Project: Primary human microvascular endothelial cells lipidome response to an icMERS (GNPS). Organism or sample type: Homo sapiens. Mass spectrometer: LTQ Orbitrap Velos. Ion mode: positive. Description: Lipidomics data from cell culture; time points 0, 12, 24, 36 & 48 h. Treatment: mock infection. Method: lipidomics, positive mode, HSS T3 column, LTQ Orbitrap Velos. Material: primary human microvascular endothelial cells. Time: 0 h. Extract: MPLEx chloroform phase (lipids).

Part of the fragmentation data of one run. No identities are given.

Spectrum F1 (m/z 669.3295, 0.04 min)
277.2664:11 294.1876:3 295.2579:84 312.1412:4 339.9368:36 571.2394:4 649.2483:4 650.6006:9 651.6646:24 652.3171:100

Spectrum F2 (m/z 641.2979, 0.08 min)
237.1916:4 267.2820:57 340.0143:23 345.0500:3 511.0428:3 552.9137:3 621.8338:4 622.8890:9 624.2194:100 624.8296:3

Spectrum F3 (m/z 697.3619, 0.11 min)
209.1201:6 239.0835:5 305.2886:12 323.3599:100 339.8589:24 512.4331:8 560.3864:5 679.0113:8 680.2493:74 681.0766:6

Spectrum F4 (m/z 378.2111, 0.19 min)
97.0243:61 99.0170:50 101.0894:47 108.9675:35 113.0040:52 115.0958:43 248.1412:34 315.0650:55 360.1668:100 361.3001:70

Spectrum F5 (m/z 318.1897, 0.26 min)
99.0473:14 113.0313:29 153.0726:12 157.0693:22 169.0851:12 255.1304:23 273.1578:22 283.1892:18 300.1490:27 301.1367:100

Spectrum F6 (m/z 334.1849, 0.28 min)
97.0712:40 109.0909:26 139.0662:30 166.1962:31 269.3043:22 271.1190:55 274.1814:28 292.7776:27 316.1872:100 317.1581:60

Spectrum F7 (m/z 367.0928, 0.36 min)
181.0068:3 234.7980:3 247.1934:3 269.0380:5 279.0755:4 309.0072:100 309.8860:3 322.2581:4 340.1101:38 349.2661:28

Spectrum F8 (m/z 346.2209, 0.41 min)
171.1549:10 185.2088:9 216.1893:10 283.1740:29 285.8600:14 295.0985:15 301.0852:44 311.1269:18 327.9279:48 329.1499:100

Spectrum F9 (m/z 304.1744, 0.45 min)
157.1438:8 164.9580:14 209.2162:8 219.1288:11 241.2515:13 259.1209:11 260.1707:7 269.3088:14 286.2887:14 287.1503:100

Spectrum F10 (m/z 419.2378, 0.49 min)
127.0693:33 321.1963:24 338.0109:23 345.1827:28 356.2368:35 358.9713:30 363.0905:22 374.3843:27 401.1253:100 402.1751:66

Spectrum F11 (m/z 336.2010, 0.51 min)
129.0191:20 196.0847:16 204.0425:19 210.1865:20 222.1230:22 273.2017:44 291.1034:30 301.0207:31 318.2932:100 319.2724:45

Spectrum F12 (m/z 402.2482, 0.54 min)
273.2313:23 300.8243:26 305.2719:28 329.2133:25 343.1836:30 358.9067:26 367.4195:40 368.2628:24 385.1626:100 386.1330:69

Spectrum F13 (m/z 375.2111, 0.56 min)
209.1531:10 290.9952:6 292.1451:7 293.1746:92 302.1230:38 312.2315:8 316.0718:6 329.3212:6 357.0794:18 358.2249:100

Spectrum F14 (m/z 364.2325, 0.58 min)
97.0805:36 99.0482:19 169.1505:29 203.0269:26 301.1767:18 316.3353:18 321.1044:24 329.2536:29 346.2735:100 347.1156:89

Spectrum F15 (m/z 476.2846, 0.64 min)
255.1230:19 297.0643:18 379.0591:20 415.1193:18 417.1307:29 419.3485:22 432.1944:16 433.0332:20 459.2445:100 460.3425:62

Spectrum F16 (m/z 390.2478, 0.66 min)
97.0788:28 260.0765:41 306.1661:36 313.2198:22 327.1355:71 330.2518:20 345.3495:100 355.0637:36 372.3020:40 373.2191:96

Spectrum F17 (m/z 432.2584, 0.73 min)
123.0907:14 275.1259:23 289.1518:44 320.9260:28 323.1111:27 345.0069:26 385.1086:26 398.4912:16 415.1444:100 416.3015:84

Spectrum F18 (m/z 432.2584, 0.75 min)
99.0836:7 123.1133:8 320.9059:9 322.9353:10 369.1806:25 372.1672:15 387.2116:28 397.2314:20 414.1584:15 415.2095:100

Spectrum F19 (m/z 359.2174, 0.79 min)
255.3199:22 257.0791:22 271.2045:45 297.0788:25 299.1315:30 313.2767:35 314.3396:21 323.2332:29 341.2371:100 342.2746:33

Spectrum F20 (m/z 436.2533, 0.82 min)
123.1189:27 157.2063:23 251.0266:19 334.3441:20 377.0405:50 390.1977:18 391.2873:100 401.2990:23 418.2438:84 419.2336:90

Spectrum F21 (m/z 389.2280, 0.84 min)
285.1640:16 290.9353:19 313.8492:18 329.3647:16 343.4228:26 344.1574:18 344.9627:16 361.2830:15 371.4368:28 372.2475:100

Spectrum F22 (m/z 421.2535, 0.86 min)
132.9678:15 155.1357:20 291.2839:21 308.9812:13 323.1217:19 361.0009:22 363.3009:14 376.2628:76 403.1402:100 404.1353:34

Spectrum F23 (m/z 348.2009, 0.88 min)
98.9467:35 113.0054:27 141.1391:23 167.0922:26 235.2733:31 285.2375:28 303.3426:43 313.2794:38 330.2253:72 331.2247:100

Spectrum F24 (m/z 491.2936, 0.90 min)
318.1684:21 361.1348:15 371.3414:13 403.2094:23 433.8166:17 437.3056:16 445.3028:12 447.1256:14 473.1229:100 474.2612:46

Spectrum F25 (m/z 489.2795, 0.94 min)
282.9167:30 369.2729:40 401.1024:35 431.4086:30 454.3815:28 470.9597:100 471.8011:72 472.7244:63 478.5270:27 480.9041:37

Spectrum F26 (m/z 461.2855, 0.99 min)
255.2281:20 300.8643:18 303.2333:36 363.1265:22 401.0534:21 416.4039:25 417.1336:23 426.1073:25 443.1550:100 444.1867:57

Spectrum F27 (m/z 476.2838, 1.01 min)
123.1548:10 346.3901:18 395.3864:10 399.3034:10 413.2683:27 420.4029:11 431.2708:14 441.2540:20 457.8457:12 459.3598:100

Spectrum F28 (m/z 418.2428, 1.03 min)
99.0606:22 185.1611:11 327.3414:13 337.2617:21 341.0110:11 358.3928:21 373.2920:30 383.3142:38 400.2330:18 401.2409:100

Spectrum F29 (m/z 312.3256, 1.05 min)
164.9227:10 181.0896:27 183.1357:12 195.1029:16 225.1261:26 239.2334:14 252.3156:27 277.2654:11 294.1697:100 295.2099:54

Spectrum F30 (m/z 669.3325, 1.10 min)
277.2695:25 295.2457:99 323.3121:9 339.9905:32 484.4449:12 609.4995:10 611.3193:11 613.5488:8 651.3636:34 652.4026:100

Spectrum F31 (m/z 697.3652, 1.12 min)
340.0718:40 512.5069:10 575.5084:8 625.1795:11 639.1678:9 657.1502:10 668.6293:11 675.9289:8 679.1905:28 680.4435:100

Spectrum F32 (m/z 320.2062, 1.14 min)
157.0949:12 159.0738:15 165.9776:12 221.2213:11 257.1568:12 260.0750:11 275.0835:14 278.8663:14 285.1143:26 303.1607:100

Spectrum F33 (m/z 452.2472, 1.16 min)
137.1076:40 307.8652:23 309.1968:23 324.2419:22 366.9768:22 392.4081:25 407.1630:38 434.4077:100 435.1577:66 443.7925:72

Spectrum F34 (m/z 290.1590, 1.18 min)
137.1540:4 169.1210:7 185.1649:4 227.1249:13 245.0312:4 248.3000:2 255.1969:3 272.1513:17 273.0957:100

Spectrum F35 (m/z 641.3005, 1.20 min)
309.1844:10 340.0655:23 435.4339:9 455.2994:14 496.9174:18 511.3167:10 580.7945:12 597.0488:10 623.0636:25 624.3015:100

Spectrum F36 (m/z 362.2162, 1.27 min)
95.0883:9 101.1249:10 115.0748:9 157.0623:10 232.2447:10 299.2897:10 317.1944:17 320.3742:11 344.1363:10 345.2262:100

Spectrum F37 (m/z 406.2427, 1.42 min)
187.2033:16 276.1086:64 325.2513:13 329.2084:14 332.2019:12 343.2033:28 361.1336:19 371.1713:29 388.3129:49 389.1859:100

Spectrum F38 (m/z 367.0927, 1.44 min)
137.1526:4 236.8578:5 293.2102:5 306.8354:8 309.0532:100 321.4002:6 331.3972:13 340.0488:34 349.2395:45 350.3860:4

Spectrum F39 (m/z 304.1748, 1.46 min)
97.1023:13 169.1600:7 211.1061:7 241.1520:14 259.1240:6 260.9546:6 269.1601:19 276.0765:7 286.1952:15 287.1785:100

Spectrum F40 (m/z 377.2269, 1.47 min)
91.9179:75 94.9892:74 141.1058:95 150.1796:100 357.7034:87 360.2133:95 367.4383:85

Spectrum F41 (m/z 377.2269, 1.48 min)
113.1390:14 155.8060:14 157.1385:26 303.1000:19 317.0781:45 319.1426:22 332.2267:17 342.1418:16 359.0521:100 360.0501:37

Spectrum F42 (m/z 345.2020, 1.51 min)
165.1760:14 217.2273:11 267.1404:12 271.1927:12 286.2055:10 295.1479:12 300.7607:13 311.1992:10 328.2499:19 329.2554:100

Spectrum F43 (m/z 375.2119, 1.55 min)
177.2287:24 252.9316:19 270.2702:19 276.9534:21 293.1988:23 295.1680:19 301.2168:35 339.9991:21 357.1826:59 358.1698:100

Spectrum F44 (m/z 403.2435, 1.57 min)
109.0150:14 315.1281:11 329.1458:15 343.0806:23 359.0648:14 367.0794:24 374.1783:15 385.0025:100 386.1004:38 387.8293:12

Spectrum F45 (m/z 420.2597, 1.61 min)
97.1149:31 157.1610:19 171.0906:30 193.0818:19 357.2123:55 359.8174:33 375.3153:33 385.3453:33 402.3689:79 403.2110:100

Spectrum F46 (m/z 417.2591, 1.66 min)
290.9732:19 319.1281:18 329.2993:18 356.9460:37 361.2714:19 372.3694:32 373.1952:26 381.3346:19 399.3737:100 400.3680:47

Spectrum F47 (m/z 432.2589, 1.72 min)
139.0774:24 287.1873:21 289.1702:34 321.0420:22 322.9523:29 373.1457:24 377.0942:19 388.2551:26 415.1669:79 416.2023:100

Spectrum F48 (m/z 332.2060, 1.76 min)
169.1996:11 185.1985:9 227.0919:8 255.0271:7 269.2026:11 287.1927:28 297.1512:15 314.0851:23 315.2687:100 315.9754:6

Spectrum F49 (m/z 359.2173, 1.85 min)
97.0310:22 123.1100:28 191.2405:22 210.0117:26 226.9969:23 255.1525:27 257.0825:31 323.1089:27 341.3529:100 342.3259:35

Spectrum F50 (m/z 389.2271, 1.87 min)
225.1320:23 291.2103:26 326.2812:33 331.1704:44 343.1442:19 344.1996:24 345.2715:25 353.2205:29 371.3972:100 372.2947:94

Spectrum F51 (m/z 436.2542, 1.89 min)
113.1163:16 157.0464:17 306.1728:17 339.0911:16 359.1547:16 372.9366:15 391.3873:45 401.2255:35 418.0807:68 419.0731:100

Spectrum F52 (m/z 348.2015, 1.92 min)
217.7681:11 225.2770:13 259.1088:10 260.9315:13 271.0298:9 285.2519:14 303.2174:16 313.2632:24 330.1913:77 331.2387:100

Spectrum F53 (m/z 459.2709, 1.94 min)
181.0681:20 255.1334:29 269.1558:17 329.2294:23 385.2818:13 403.2511:54 414.4222:19 423.7470:16 441.1436:38 442.1631:100

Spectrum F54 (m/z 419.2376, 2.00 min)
163.1864:20 227.2035:12 275.1274:50 303.1338:11 320.9062:18 358.8874:12 363.2935:11 383.4455:20 401.2777:100 402.1867:30

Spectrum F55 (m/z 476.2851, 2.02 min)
225.1601:18 255.1114:16 364.8923:16 389.1356:21 416.9889:19 419.1670:32 433.1227:21 458.9631:79 459.7108:34 460.3885:100

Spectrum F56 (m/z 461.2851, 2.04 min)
141.1852:40 155.1146:49 183.1392:27 289.1390:34 303.2201:29 307.1476:36 403.6878:18 416.2132:22 443.1605:100 444.2248:76

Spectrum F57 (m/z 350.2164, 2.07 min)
159.1970:18 205.9956:20 276.1849:22 278.2607:17 287.1494:53 306.1036:20 314.0521:39 315.2340:27 332.2531:88 333.2212:100

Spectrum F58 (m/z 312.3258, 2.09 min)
234.1377:24 239.2081:20 252.1882:31 253.2265:39 254.1805:27 257.3253:28 266.1824:25 277.2224:33 294.0754:100 295.0445:63

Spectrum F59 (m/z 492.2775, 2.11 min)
281.1136:12 307.2793:14 409.0491:14 414.1930:19 432.7167:12 433.3413:31 448.8860:14 457.9882:12 475.3542:100 476.3021:33

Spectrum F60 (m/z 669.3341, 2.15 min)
277.2979:7 295.2875:65 340.1685:27 477.1549:7 484.3805:9 509.2376:8 596.0080:9 609.1602:8 651.0883:20 652.3472:100

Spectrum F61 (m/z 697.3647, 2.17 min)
323.2993:100 340.0570:18 460.9843:8 495.2861:9 528.3129:11 567.2664:16 626.7636:9 639.6917:17 679.4976:41 680.4333:83

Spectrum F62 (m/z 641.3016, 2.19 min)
267.3325:59 293.3420:9 340.0680:21 511.2944:11 578.1792:12 579.3182:9 581.2114:13 582.0590:12 622.7645:11 624.3703:100

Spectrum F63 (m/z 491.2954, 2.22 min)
123.0715:43 165.1653:20 351.1571:36 361.2382:53 371.2674:30 428.8131:31 429.7827:22 447.0775:40 473.3943:100 474.3176:85

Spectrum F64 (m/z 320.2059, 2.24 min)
97.0552:25 99.0873:15 101.1117:12 113.1046:11 157.1736:11 185.1787:11 257.1450:20 260.9184:10 285.2123:14 302.9423:100

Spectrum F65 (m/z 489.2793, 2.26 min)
180.2346:18 283.0756:26 347.1475:44 369.2272:29 401.1983:38 428.9727:19 443.4879:18 444.3512:37 471.4014:85 472.2241:100

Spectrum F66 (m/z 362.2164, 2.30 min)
99.0826:31 113.0824:22 123.0821:10 157.0750:14 209.1375:13 307.2510:13 317.2406:29 319.0837:12 344.2038:15 345.1674:100

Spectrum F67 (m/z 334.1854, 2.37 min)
97.1334:78 113.1215:46 115.1204:41 169.1994:38 171.1427:27 232.2647:23 271.3033:28 304.2143:20 316.2215:85 317.1631:100

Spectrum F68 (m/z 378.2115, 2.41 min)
115.1088:12 221.2809:8 291.3213:19 295.0488:9 317.2958:9 319.2464:18 349.2984:10 361.2603:100 362.0753:18 370.7414:10

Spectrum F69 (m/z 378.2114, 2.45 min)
97.1268:38 99.0830:52 113.1203:52 141.1393:65 157.1374:36 231.0899:31 248.2036:62 332.7652:36 360.2193:100 361.2415:79

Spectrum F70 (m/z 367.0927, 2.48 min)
165.1129:5 195.2204:4 233.0796:3 237.1852:3 265.0459:3 309.0324:100 321.3552:5 323.2939:5 340.1117:37 349.3598:23

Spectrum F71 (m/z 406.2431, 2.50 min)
113.1356:17 181.1405:15 249.0699:18 276.2578:57 319.2042:16 343.3735:32 361.2633:32 371.3160:37 388.2287:70 389.2515:100

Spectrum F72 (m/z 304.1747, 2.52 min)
113.1169:9 123.1609:9 127.1197:10 187.2260:5 241.2611:6 258.9020:6 268.1785:5 269.2802:19 286.2362:20 287.1694:100

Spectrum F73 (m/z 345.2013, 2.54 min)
113.1337:10 171.0523:7 190.1513:9 269.1199:10 274.0034:7 295.2768:12 301.3583:24 311.0752:10 328.2066:14 329.2190:100

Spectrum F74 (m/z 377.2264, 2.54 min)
92.0988:13 142.9395:19 144.0629:44 152.8206:16 198.8955:44 278.8510:100 285.3207:16 296.8623:29 300.1842:17 359.1289:17

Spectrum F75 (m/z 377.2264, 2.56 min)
109.1389:9 119.0982:13 157.0959:19 183.1581:10 279.0141:27 332.8558:23 333.8645:10 342.3782:12 359.2432:100 360.1644:38

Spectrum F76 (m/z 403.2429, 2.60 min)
202.1359:14 204.1009:16 283.1192:14 289.2780:21 305.1516:27 340.2845:20 343.2292:18 357.3778:28 385.1562:65 386.2545:100

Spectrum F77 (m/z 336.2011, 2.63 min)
125.1116:15 126.9863:17 234.0417:11 273.2122:16 275.0914:10 290.2927:12 291.0292:30 301.0981:30 318.1725:100 319.2062:62

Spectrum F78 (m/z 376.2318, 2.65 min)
97.1122:11 98.8644:15 169.2071:11 246.2009:9 278.9136:11 313.2804:20 331.2198:18 341.1627:22 358.2625:60 359.1241:100

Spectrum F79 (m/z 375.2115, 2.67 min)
109.0991:11 219.2141:11 249.0478:10 293.1806:12 302.3029:10 330.2255:17 352.1972:11 357.1950:100 358.2308:61 366.4173:9

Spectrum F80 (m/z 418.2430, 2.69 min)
111.1206:9 218.0887:8 341.0491:11 355.2500:18 373.2567:28 383.2357:30 400.3028:90 401.2311:100 409.1743:28 409.9735:59

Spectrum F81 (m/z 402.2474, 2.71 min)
202.1057:11 339.2825:4 357.2703:3 367.2738:5 370.2498:2 384.2137:16 385.2299:100 393.4044:15 394.3382:2

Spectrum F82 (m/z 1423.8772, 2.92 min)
862.4050:23 948.5103:26 1025.8997:39 1134.9164:17 1187.8661:23 1370.8658:22 1371.4932:20 1377.7051:18 1388.7510:24 1405.5713:100

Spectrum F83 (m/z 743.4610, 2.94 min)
149.0946:13 251.0460:13 307.1086:58 361.1566:28 363.1707:100 379.1645:7 397.4602:7 417.2207:23 419.2355:7 519.1758:9

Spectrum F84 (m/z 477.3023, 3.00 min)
133.0855:29 155.0105:10 177.1112:8 308.1118:16 309.1146:23 363.1680:10 364.1743:57 365.1771:100 420.2363:9 421.2396:28

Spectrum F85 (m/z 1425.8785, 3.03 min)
919.1249:23 950.4746:49 951.6073:100 1210.2856:76 1276.6302:25 1277.6707:23 1309.7126:56 1364.2700:30 1381.6682:27 1382.3567:22

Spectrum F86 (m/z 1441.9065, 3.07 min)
1075.3768:15 1211.0189:21 1220.7858:33 1231.1301:33 1291.4518:46 1315.0354:55 1319.6450:27 1327.3706:16 1330.4606:100 1423.8146:30

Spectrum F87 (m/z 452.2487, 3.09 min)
97.1366:4 99.0992:7 113.1211:6 157.1799:3 396.2461:4 407.3656:10 417.2257:4 434.3557:19 435.3710:100 443.6910:18

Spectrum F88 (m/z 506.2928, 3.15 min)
111.1012:12 123.0689:14 157.0985:22 376.2785:26 439.2905:34 455.3087:12 471.3906:41 488.6635:86 489.3200:100 497.8694:70

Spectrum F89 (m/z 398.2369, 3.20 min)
123.1293:9 160.1413:22 295.2676:18 329.1318:34 353.2951:16 362.4398:19 363.1745:90 380.2605:100 381.2488:61 389.7926:39

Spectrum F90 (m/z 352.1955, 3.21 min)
99.1142:17 101.0955:15 113.1280:23 123.1577:14 171.1515:8 278.1341:9 289.2711:11 317.1590:10 334.2148:100 335.2203:13

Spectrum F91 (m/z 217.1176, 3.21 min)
96.0804:9 98.0595:60 111.0674:21 123.0800:20 138.0910:100 154.1225:14 155.0698:9 172.0964:36 175.1111:12 217.1212:62

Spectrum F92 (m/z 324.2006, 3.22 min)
264.3297:6 278.1724:14 279.2606:14 282.1740:6 288.2431:18 289.1840:37 296.2331:8 306.2263:100 307.1815:50 316.2249:27

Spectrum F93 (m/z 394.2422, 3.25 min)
97.0930:8 141.0948:8 209.1693:13 331.0227:9 358.2484:10 359.2485:19 375.4337:10 376.3246:100 377.2171:82 385.4346:12

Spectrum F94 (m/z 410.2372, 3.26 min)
97.0717:10 123.0574:16 141.0854:9 329.2539:15 347.3017:11 374.3627:11 375.2073:10 391.4185:19 392.3145:100 393.3080:20

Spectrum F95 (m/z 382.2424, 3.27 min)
122.9500:7 322.3100:7 327.1553:9 336.3351:4 337.2618:5 346.2446:14 347.2550:5 350.3057:10 364.2558:100 365.2505:25

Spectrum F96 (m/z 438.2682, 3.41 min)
123.1156:10 210.1517:20 211.2391:18 228.2281:13 229.2043:10 392.3894:18 393.2649:54 403.2484:18 420.3282:100 421.2823:55

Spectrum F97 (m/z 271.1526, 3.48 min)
113.0701:45 123.0667:9 137.0791:9 171.0809:26 211.1551:21 225.1326:22 235.1330:17 239.1457:18 253.1309:100 254.1635:30

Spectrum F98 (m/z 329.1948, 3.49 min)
98.9837:100 149.0596:3 151.0723:8 174.9919:24 176.9885:12 245.0860:6 246.0909:3 252.9944:3 257.1274:4 269.1271:17

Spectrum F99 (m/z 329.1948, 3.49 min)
123.0963:3 174.9908:12 177.0127:6 250.9764:48 252.1937:3 252.9777:100 269.1075:4 283.1758:4 311.1890:23 312.1589:11

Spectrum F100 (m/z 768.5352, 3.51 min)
376.2397:24 377.3927:2 392.3420:8 393.2511:21 733.5304:3 750.5245:13 751.5566:100 752.5914:2

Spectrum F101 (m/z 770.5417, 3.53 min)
376.2408:8 377.3125:12 393.3432:6 394.3675:20 395.3186:16 629.5886:7 734.5306:10 735.5645:17 752.6274:37 753.5560:100

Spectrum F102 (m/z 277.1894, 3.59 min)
149.1064:13 203.1855:24 219.1220:13 221.1298:44 231.1920:14 235.2155:9 241.2989:10 249.1723:14 259.1828:100 260.1913:15

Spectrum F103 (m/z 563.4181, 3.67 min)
156.1172:3 170.1304:44 171.1766:4 187.1493:77 188.1378:100 376.2711:54 377.2664:29 531.3614:19 545.5193:4 546.3493:9

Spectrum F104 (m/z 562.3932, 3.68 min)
171.1607:16 187.1564:100 376.2723:62 544.4435:3 545.3422:7

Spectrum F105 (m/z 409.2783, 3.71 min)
171.2154:5 292.1919:10 293.1905:20 308.2206:6 309.1508:8 333.2448:8 349.2845:6 351.2129:7 391.2806:64 392.2296:100

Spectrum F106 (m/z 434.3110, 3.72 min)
123.1007:7 158.1280:12 350.2685:12 376.2738:24 399.2923:23 415.4125:8 416.3250:79 417.2695:100 425.7188:13 426.3197:15

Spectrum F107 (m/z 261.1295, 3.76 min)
139.1182:13 149.1026:13 201.1848:18 203.1425:20 205.0749:19 215.1890:35 217.1652:10 219.1284:11 233.1409:22 243.1306:100

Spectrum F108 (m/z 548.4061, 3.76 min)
156.1378:6 157.1412:2 171.1488:100 172.1523:63 173.1287:4 173.1644:19 376.2585:12 377.2618:25

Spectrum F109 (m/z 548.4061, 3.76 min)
154.1442:4 156.1131:4 171.1411:100 172.1363:80 173.1351:57 376.2956:28 377.3025:42 393.2333:8 530.3549:7 531.3358:27

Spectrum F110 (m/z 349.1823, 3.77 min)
193.1252:11 233.1490:12 235.2267:17 249.2293:29 261.1519:20 275.1490:18 289.1471:42 291.1814:100 303.3039:13 331.2290:78

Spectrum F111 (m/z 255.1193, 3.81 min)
123.0045:52 137.0171:36 138.0134:9 181.0633:100 186.9558:9 195.0481:25 197.0814:12 209.1465:10 223.1772:8 237.1326:63

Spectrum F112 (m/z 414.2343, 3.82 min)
281.2947:6 295.1494:4 339.2296:4 353.3319:7 354.2728:5 355.2058:4 356.1883:8 396.3907:9 397.1966:17 414.2321:100

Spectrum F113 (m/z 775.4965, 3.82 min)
398.2402:57 399.2437:100 400.2466:57

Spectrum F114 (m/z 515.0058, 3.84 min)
104.9919:31 186.9952:100 268.9980:50

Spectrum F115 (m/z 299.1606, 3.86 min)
123.0758:17 135.0117:30 167.0967:63 183.1424:23 211.1684:27 217.0818:100 225.1370:49 239.2194:31 267.2036:24 281.1513:52

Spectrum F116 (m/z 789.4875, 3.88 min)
398.2402:100 414.2352:56

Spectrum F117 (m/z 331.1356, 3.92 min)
177.0524:31 249.1251:61 252.9937:100 255.0349:42 257.1263:78 271.1838:75 273.2670:36 275.1527:22 313.2003:73 314.2475:34

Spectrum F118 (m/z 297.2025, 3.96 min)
165.0786:4 179.1176:7 181.0795:5 195.0766:18 196.1030:9 223.1018:3 227.0808:100 237.1841:3 265.1815:5 279.2013:20
